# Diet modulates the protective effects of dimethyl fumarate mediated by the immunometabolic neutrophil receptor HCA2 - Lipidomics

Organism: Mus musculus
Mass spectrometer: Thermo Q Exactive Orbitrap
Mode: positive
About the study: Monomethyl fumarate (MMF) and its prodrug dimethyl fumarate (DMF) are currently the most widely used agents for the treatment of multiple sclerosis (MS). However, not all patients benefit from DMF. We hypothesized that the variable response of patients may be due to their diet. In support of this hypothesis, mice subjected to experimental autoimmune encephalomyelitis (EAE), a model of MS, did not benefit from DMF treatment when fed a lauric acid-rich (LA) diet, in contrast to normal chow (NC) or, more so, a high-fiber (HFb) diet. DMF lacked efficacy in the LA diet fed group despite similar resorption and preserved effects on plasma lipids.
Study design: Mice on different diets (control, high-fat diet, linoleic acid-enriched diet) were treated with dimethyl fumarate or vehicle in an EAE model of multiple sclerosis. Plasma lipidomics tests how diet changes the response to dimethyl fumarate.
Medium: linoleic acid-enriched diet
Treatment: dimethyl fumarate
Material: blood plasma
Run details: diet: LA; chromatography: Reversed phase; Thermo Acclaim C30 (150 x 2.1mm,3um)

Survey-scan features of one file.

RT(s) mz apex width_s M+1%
1040 836.697 6.5e5 11 -
1040 986.759 3.9e5 12 70
1040 733.614 3.9e5 11 -
1040 1405.234 3.1e5 7 93
1040 1126.846 2.3e5 12 80
1040 1008.741 2.1e5 12 71
1040 706.612 1.9e5 15 -
1041 618.619 8.4e6 10 45
1041 636.630 4.0e6 10 44
1041 1294.235 1.5e6 9 94
1041 600.609 1.0e6 10 39
1041 1326.261 8.7e5 7 95
1041 674.585 4.7e5 10 48
1041 695.679 2.4e5 9 -
1041 742.669 2.0e5 9 51
1045 1012.773 2.4e5 14 55
1045 705.580 2.0e5 12 49
1046 1401.226 5.2e5 7 92
1048 765.601 7.6e6 9 53
1048 851.698 1.8e6 17 48
1048 781.576 9.6e5 7 -
1048 919.687 5.6e5 15 39
1048 976.779 1.8e5 11 58
1050 760.644 6.5e6 14 53
1050 848.694 1.9e6 10 55
1052 829.715 1.0e7 19 52
1052 1433.182 1.7e6 8 -
1052 808.700 7.2e5 15 63
1052 826.711 6.9e5 15 62
1052 786.636 4.6e5 11 -
1052 743.619 4.2e5 9 -
1053 689.518 9.5e5 16 -
1053 774.636 7.1e5 18 38
1053 939.787 7.0e5 15 64
1053 789.620 6.5e5 54 40
1053 1176.853 5.3e5 13 73
1056 1372.119 5.3e6 11 104
1056 757.554 4.7e6 11 49
1056 725.638 2.7e6 16 -
1056 893.527 1.8e6 11 58
1056 1357.321 1.5e6 11 -
1056 825.541 1.4e6 11 55
1056 962.753 1.4e6 11 61
1056 961.519 1.3e6 11 58
1056 747.524 9.4e5 11 53
1056 1424.131 9.1e5 11 117
1056 984.735 8.1e5 8 47
1056 975.533 8.0e5 11 -
1056 339.032 7.6e5 11 46
1056 698.625 7.5e5 11 -
1056 858.692 7.5e5 18 -
1056 339.283 7.0e5 11 -
1056 859.697 6.6e5 18 -
1056 1029.504 6.3e5 11 -
1056 1314.134 5.7e5 11 -
1056 812.652 5.1e5 13 -
1056 787.638 3.9e5 17 -
1056 1006.723 3.7e5 14 -
1056 771.567 3.6e5 11 -
1056 282.278 3.4e5 16 -
1056 727.665 3.2e5 11 -
1058 1377.206 8.3e6 10 94
1058 994.328 2.6e6 10 79
1058 726.634 2.3e6 14 35
1058 634.647 1.4e6 10 -
1058 988.768 9.8e5 14 73
1058 896.708 6.9e5 34 70
1058 965.805 5.8e5 17 -
1058 627.533 5.2e5 16 54
1058 883.498 4.6e5 11 -
1058 907.543 4.5e5 11 -
1058 740.519 4.1e5 11 -
1058 755.650 3.5e5 14 -
1058 1005.796 3.1e5 12 -
1058 904.715 2.7e5 19 -
1058 776.647 2.6e5 16 -
1060 411.346 5.2e6 10 32
1060 731.556 3.4e6 12 48
1060 856.714 1.4e6 23 55
1060 1398.135 1.3e6 10 -
1060 788.652 1.1e6 9 42
1060 783.573 8.3e5 23 -
1060 1403.224 7.6e5 11 -
1060 465.393 7.4e5 11 44
1060 774.542 7.3e5 14 46
1060 751.654 4.8e5 9 -
1060 1010.751 4.1e5 14 49
1060 603.533 2.2e5 16 -
1063 1339.205 2.2e6 8 89
1063 628.372 1.6e6 9 47
1063 1298.140 8.1e5 9 106
1063 631.563 5.6e5 13 47
1063 752.649 4.2e5 9 -
1063 878.699 3.0e5 13 -
1066 1408.178 8.3e6 13 89
1066 638.644 2.1e6 8 51
1066 1128.314 1.0e6 8 105
1066 1272.127 8.6e5 11 83
1066 620.633 6.2e5 8 41
1066 608.633 6.1e5 8 52
1066 810.635 2.1e5 8 52
1066 938.801 1.9e5 8 -
1068 1434.195 3.3e6 10 89
1068 660.626 1.8e6 10 49
1068 605.548 1.6e6 12 40
1068 549.487 6.8e5 10 44
1068 1324.158 6.0e5 7 85
1068 765.678 3.5e5 9 -
1068 698.642 3.0e5 8 43
1068 565.554 2.9e5 10 38
1068 600.591 2.3e5 7 -
1068 1016.700 1.9e5 10 -
1068 799.561 1.9e5 9 -
1069 1460.211 6.5e6 9 96
1069 757.574 5.3e6 9 58
1069 523.472 9.8e5 9 40
1069 778.665 8.9e5 9 42
1069 809.587 7.0e5 13 -
1069 1380.241 3.9e5 7 68
1069 719.619 3.9e5 9 65
1069 804.683 3.0e5 24 56
1069 1455.256 2.7e5 7 -
1069 945.563 2.3e5 7 -
1069 1476.183 2.3e5 5 77
1069 1013.550 2.2e5 9 71
1069 986.798 1.8e5 9 -
1071 786.660 3.2e6 11 53
1071 791.615 2.9e6 11 52
1071 547.472 7.7e5 11 35
1071 777.672 6.1e5 11 -
1071 491.409 4.4e5 11 37
1071 1510.225 3.2e5 7 90
1071 807.592 2.9e5 8 -
1073 830.698 2.5e6 20 57
1073 1102.842 4.2e5 16 80
1075 682.671 4.5e5 13 59
1075 704.652 3.9e5 13 52
1075 884.710 2.3e5 20 63
1076 650.645 1.2e7 9 48
1076 1391.239 5.3e6 8 90
1076 1322.265 5.2e6 9 88
1076 614.624 3.0e6 9 45
1076 1339.207 1.1e6 8 86
1076 688.601 8.2e5 11 44
1076 1365.223 8.1e5 8 95
1076 602.623 4.1e5 9 34
1076 898.724 3.9e5 20 52
1076 740.615 3.8e5 7 -
1076 264.268 3.1e5 9 -
1076 852.681 3.0e5 22 -
1076 708.698 2.8e5 9 -
1076 1300.284 2.5e5 6 -
1076 944.578 2.3e5 7 -
1076 1441.254 2.3e5 8 126
1076 709.554 2.1e5 11 -
1076 876.590 2.0e5 7 -
1076 367.336 1.8e5 9 -
1079 709.695 3.9e5 11 44
1079 672.688 1.9e5 10 -
1081 880.716 5.7e5 19 64
1081 1417.255 4.7e5 10 88
1081 735.570 4.4e5 12 -
1081 1128.860 3.1e5 20 79
1081 1006.784 2.4e5 10 88
1082 812.657 2.8e5 6 -
1082 822.720 1.9e5 10 51
1083 843.733 1.2e6 18 52
1083 862.712 5.4e5 10 62
1083 817.610 5.0e5 6 54
1083 545.457 3.2e5 26 39
1083 978.792 2.5e5 10 54
1083 1361.208 2.1e5 13 104
1085 846.696 1.6e6 22 56
1085 721.579 6.3e5 10 49
1085 699.598 5.9e5 12 47
1085 837.655 3.6e5 11 60
1087 711.570 2.5e6 17 56
1087 671.578 2.2e5 19 -
1089 703.586 4.8e6 9 45
1089 698.631 3.2e6 9 43
1089 481.426 8.1e5 9 32
1089 966.756 5.3e5 17 -
1090 817.634 5.8e6 9 56
1090 812.679 5.1e6 9 62
1090 872.712 2.9e6 21 58
1090 729.602 1.9e6 11 47
1090 724.647 1.4e6 11 51
1090 833.608 8.6e5 9 63
1090 719.560 4.2e5 11 47
1090 507.442 3.7e5 11 36
1090 661.556 1.8e5 13 53
1092 1069.353 1.1e6 11 96
1092 1068.352 9.3e5 11 -
1092 894.695 3.4e5 22 57
1094 843.649 5.3e5 12 56
1094 838.694 4.7e5 13 56
1094 1014.789 4.3e5 15 56
1094 1036.768 2.4e5 24 70
1097 767.617 5.6e6 10 49
1097 1202.338 8.1e5 10 116
